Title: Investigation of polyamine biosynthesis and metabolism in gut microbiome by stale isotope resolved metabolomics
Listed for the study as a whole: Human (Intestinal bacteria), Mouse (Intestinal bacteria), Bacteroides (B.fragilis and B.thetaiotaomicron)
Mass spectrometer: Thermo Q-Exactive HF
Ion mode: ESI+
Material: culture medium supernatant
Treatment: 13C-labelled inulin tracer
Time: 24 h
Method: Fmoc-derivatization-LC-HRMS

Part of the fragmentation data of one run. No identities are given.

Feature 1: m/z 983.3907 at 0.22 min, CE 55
<peak_mz>445.471 422.087 364.173 392.772 367.135</peak_mz>
<h>100 95 89 82 78</h>

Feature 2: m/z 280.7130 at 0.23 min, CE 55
<peak_mz>115.809 186.403 265.949 118.038 69.318 74.340 54.751 57.123</peak_mz>
<h>100 95 94 94 86 84 76 75</h>

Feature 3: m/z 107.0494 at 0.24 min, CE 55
<peak_mz>54.886 65.461 53.816</peak_mz>
<h>100 93 93</h>

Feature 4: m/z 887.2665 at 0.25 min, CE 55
<peak_mz>302.216 238.004 206.206 409.716 170.209 116.068 150.935 336.989</peak_mz>
<h>100 92 88 84 80 77 75 74</h>

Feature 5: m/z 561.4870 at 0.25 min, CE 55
<peak_mz>218.139 385.368 307.007 262.112 162.876</peak_mz>
<h>100 86 84 82 77</h>

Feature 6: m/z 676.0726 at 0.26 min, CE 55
<peak_mz>434.712 257.098 302.847 112.082 89.981 104.125 57.002 56.891</peak_mz>
<h>100 82 78 71 70 67 58 55</h>

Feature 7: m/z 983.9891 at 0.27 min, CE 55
<peak_mz>921.553 105.004 252.245 85.875</peak_mz>
<h>100 83 82 80</h>

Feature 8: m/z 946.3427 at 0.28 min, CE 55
<peak_mz>592.961 138.077 595.808 559.821</peak_mz>
<h>100 91 90 83</h>

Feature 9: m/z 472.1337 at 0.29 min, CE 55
<peak_mz>312.830 103.224 276.100 73.246 129.361 130.260 130.468 56.392 50.770 55.426</peak_mz>
<h>100 98 95 91 90 85 81 72 71 66</h>

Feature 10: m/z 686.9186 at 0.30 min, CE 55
<peak_mz>542.483 272.846 523.538 72.932 385.019 475.094 137.115 349.781 370.294</peak_mz>
<h>100 94 90 83 82 79 77 76 75</h>

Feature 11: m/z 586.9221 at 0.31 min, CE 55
<peak_mz>577.564 582.786 167.201 63.888 446.310 59.032</peak_mz>
<h>100 91 87 77 76 59</h>

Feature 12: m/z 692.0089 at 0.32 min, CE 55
<peak_mz>297.961 94.317 55.401 105.064 97.377 66.958 74.546 84.408 51.742 54.526</peak_mz>
<h>100 99 99 98 98 94 93 91 87 80</h>

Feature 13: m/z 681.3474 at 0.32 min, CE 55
<peak_mz>508.897 535.413 553.918 441.440 554.633 224.787 606.277</peak_mz>
<h>100 100 99 98 95 90 90</h>

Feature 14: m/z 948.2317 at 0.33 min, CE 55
<peak_mz>101.508 182.176 195.652 944.752 67.743 594.966 84.138 106.499 78.794</peak_mz>
<h>100 99 97 90 87 87 83 77 76</h>

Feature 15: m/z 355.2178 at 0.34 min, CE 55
<peak_mz>65.089 83.998 57.916 59.049</peak_mz>
<h>100 92 87 80</h>

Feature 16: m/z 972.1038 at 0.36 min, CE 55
<peak_mz>925.770 708.414 670.750 241.804 644.063 948.680 352.253 625.733 393.821 164.102 86.010 84.106</peak_mz>
<h>100 99 91 91 91 89 88 87 85 80 78 71</h>

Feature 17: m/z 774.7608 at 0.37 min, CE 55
<peak_mz>611.225 410.697 520.165 338.072 91.989</peak_mz>
<h>100 84 71 71 64</h>

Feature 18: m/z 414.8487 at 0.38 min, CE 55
<peak_mz>188.906 169.160 264.322 84.988 54.941</peak_mz>
<h>100 91 88 86 77</h>

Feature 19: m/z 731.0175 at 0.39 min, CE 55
<peak_mz>486.911 231.803 68.978 300.677 55.895</peak_mz>
<h>100 93 86 83 72</h>

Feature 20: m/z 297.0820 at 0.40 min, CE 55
<peak_mz>137.393 110.103 101.417 225.159 224.102 54.281</peak_mz>
<h>100 94 91 90 87 76</h>

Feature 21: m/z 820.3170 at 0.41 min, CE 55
<peak_mz>185.026 266.133 75.892 101.114</peak_mz>
<h>100 99 84 82</h>

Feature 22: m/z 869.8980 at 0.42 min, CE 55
<peak_mz>245.251 218.114 109.061 64.883</peak_mz>
<h>100 95 80 73</h>

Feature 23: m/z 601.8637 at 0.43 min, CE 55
<peak_mz>344.993 129.001 482.358 486.544 261.222 66.037 76.051</peak_mz>
<h>100 93 90 85 85 79 77</h>

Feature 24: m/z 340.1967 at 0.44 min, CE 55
<peak_mz>179.840 177.808 61.811 217.365 51.969 59.777 52.154 97.445 60.568</peak_mz>
<h>100 81 80 75 72 71 71 70 67</h>

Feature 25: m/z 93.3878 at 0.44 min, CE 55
<peak_mz>82.927 72.960 64.074 64.044</peak_mz>
<h>100 99 98 93</h>

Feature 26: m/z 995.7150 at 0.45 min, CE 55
<peak_mz>801.199 132.977 140.143 78.927 133.912</peak_mz>
<h>100 85 78 76 75</h>

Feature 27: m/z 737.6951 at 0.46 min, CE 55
<peak_mz>563.637 493.520 120.122 103.879 253.209 74.980 66.919</peak_mz>
<h>100 94 88 82 80 76 68</h>

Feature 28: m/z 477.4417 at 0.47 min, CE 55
<peak_mz>465.311 73.950 361.217 114.102 50.011</peak_mz>
<h>100 100 89 79 63</h>

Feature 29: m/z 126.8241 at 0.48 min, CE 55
<peak_mz>97.451 93.668 108.514 51.009 60.333</peak_mz>
<h>100 81 73 71 65</h>

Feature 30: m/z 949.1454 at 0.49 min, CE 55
<peak_mz>440.918 150.746 462.230 110.999 135.231 79.655 100.328 81.822 71.855 151.426 78.322 95.239 66.197</peak_mz>
<h>100 98 98 97 93 89 82 79 79 78 77 77 75</h>

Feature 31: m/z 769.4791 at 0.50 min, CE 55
<peak_mz>549.839 135.870 62.064 182.030</peak_mz>
<h>100 80 72 72</h>

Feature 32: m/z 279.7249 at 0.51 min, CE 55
<peak_mz>82.215 102.296 67.374 150.713 105.864 162.969</peak_mz>
<h>100 100 97 85 84 83</h>

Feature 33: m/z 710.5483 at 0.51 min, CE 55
<peak_mz>157.818 365.731 83.946 201.906 377.992 107.135 58.944</peak_mz>
<h>100 76 75 74 69 67 67</h>

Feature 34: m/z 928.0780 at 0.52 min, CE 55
<peak_mz>518.579 138.081 335.341 143.053 70.098 116.120</peak_mz>
<h>100 96 89 77 75 69</h>

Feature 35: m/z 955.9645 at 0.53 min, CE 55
<peak_mz>129.162 360.126 192.127 343.422 534.182</peak_mz>
<h>100 95 91 89 88</h>

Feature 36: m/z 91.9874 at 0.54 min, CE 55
<peak_mz>68.080 73.973 78.351 56.605</peak_mz>
<h>100 98 93 90</h>

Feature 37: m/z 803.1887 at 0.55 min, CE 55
<peak_mz>631.273 389.767 286.360 332.354 203.974 63.928 259.894 85.040</peak_mz>
<h>100 88 79 69 65 65 65 61</h>

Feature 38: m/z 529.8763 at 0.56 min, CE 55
<peak_mz>123.866 238.280 153.997 62.049</peak_mz>
<h>100 87 79 75</h>

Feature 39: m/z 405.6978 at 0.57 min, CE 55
<peak_mz>57.936 57.071 194.051 328.684 331.191 83.050 151.136</peak_mz>
<h>100 57 55 53 50 49 48</h>

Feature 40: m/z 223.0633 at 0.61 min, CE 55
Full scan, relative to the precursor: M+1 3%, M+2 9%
<peak_mz>209.011 91.058 73.047 93.070 169.034 207.032 210.012 214.985 211.141 97.969 79.054 121.859</peak_mz>
<h>100 52 38 15 15 14 14 4 3 3 3 3</h>

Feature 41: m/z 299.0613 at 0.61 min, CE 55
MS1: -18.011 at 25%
<peak_mz>91.058 268.996 267.999 285.029 73.047 266.999 283.030 284.031 299.061 227.041 92.057 93.054 225.044 226.043</peak_mz>
<h>100 82 62 57 56 50 44 31 27 11 11 10 10 9</h>

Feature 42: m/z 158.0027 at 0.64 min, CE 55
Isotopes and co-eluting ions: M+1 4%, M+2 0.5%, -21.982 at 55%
<peak_mz>97.008 125.002 55.935 78.998 72.938 106.992 90.948 128.951 71.930 146.961 107.951 125.961 89.940 135.945</peak_mz>
<h>100 49 36 28 20 20 9 8 5 4 4 4 4 3</h>

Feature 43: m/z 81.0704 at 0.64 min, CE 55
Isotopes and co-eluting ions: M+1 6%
<peak_mz>81.070 79.055 53.039 56.966 65.039 66.047 53.003 54.043 55.055</peak_mz>
<h>100 75 17 8 3 3 2 2 1</h>

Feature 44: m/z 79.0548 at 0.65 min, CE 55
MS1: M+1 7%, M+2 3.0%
<peak_mz>79.055 53.039 77.039 51.024 63.999 56.966 55.019 61.011 54.043 72.938 50.016</peak_mz>
<h>100 35 5 4 4 4 2 1 1 1 1</h>

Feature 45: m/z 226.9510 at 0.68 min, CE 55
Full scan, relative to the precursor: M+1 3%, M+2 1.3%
<peak_mz>90.977</peak_mz>
<h>100</h>

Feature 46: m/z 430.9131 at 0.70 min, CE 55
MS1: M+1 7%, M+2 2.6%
<peak_mz>90.977 158.964</peak_mz>
<h>100 5</h>

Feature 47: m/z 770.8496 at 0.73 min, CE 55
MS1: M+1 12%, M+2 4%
<peak_mz>90.977 158.964 226.951</peak_mz>
<h>100 27 6</h>

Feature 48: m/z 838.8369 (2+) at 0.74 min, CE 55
<peak_mz>158.964 226.951 159.967 227.955</peak_mz>
<h>100 67 2 2</h>

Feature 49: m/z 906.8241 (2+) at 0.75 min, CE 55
<peak_mz>158.964 226.951 362.926 227.955 159.967</peak_mz>
<h>100 82 3 2 2</h>

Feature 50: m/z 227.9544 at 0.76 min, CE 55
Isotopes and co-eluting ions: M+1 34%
<peak_mz>90.977 91.980 62.982</peak_mz>
<h>100 2 1</h>

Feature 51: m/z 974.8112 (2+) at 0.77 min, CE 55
<peak_mz>226.951 158.964 362.926 227.955 159.967 294.938 430.913</peak_mz>
<h>100 97 6 3 2 2 2</h>

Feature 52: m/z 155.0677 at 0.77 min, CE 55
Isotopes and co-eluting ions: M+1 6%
<peak_mz>91.022 133.995 101.863 61.987</peak_mz>
<h>100 99 92 79</h>

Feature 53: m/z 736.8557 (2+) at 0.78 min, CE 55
<peak_mz>158.964 226.951 159.967 227.954</peak_mz>
<h>100 64 2 2</h>

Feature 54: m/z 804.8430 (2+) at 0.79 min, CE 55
<peak_mz>158.964 226.951 227.954 159.967 362.925</peak_mz>
<h>100 83 2 2 1</h>

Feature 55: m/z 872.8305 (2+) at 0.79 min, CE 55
<peak_mz>158.964 226.951 362.926 227.954 159.967 294.939</peak_mz>
<h>100 99 3 3 2 1</h>

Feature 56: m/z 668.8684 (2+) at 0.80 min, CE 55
<peak_mz>158.964 226.951 159.967 227.955</peak_mz>
<h>100 50 2 1</h>

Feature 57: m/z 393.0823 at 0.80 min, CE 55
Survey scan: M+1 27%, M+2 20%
<peak_mz>123.663 81.104 130.292 82.842 110.232 219.207 75.016 58.559 79.404</peak_mz>
<h>100 98 92 83 83 79 77 75 70</h>

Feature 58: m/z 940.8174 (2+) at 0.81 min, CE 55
<peak_mz>226.951 158.964 362.925 227.954 159.967 294.939</peak_mz>
<h>100 82 6 3 2 2</h>

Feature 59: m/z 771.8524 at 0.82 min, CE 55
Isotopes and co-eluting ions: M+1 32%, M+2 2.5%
<peak_mz>90.977 158.964 226.951 91.980 159.967</peak_mz>
<h>100 28 6 2 1</h>

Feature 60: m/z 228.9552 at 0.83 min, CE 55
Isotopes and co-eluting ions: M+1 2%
<peak_mz>90.977 91.980 92.981 75.108</peak_mz>
<h>100 30 28 1</h>
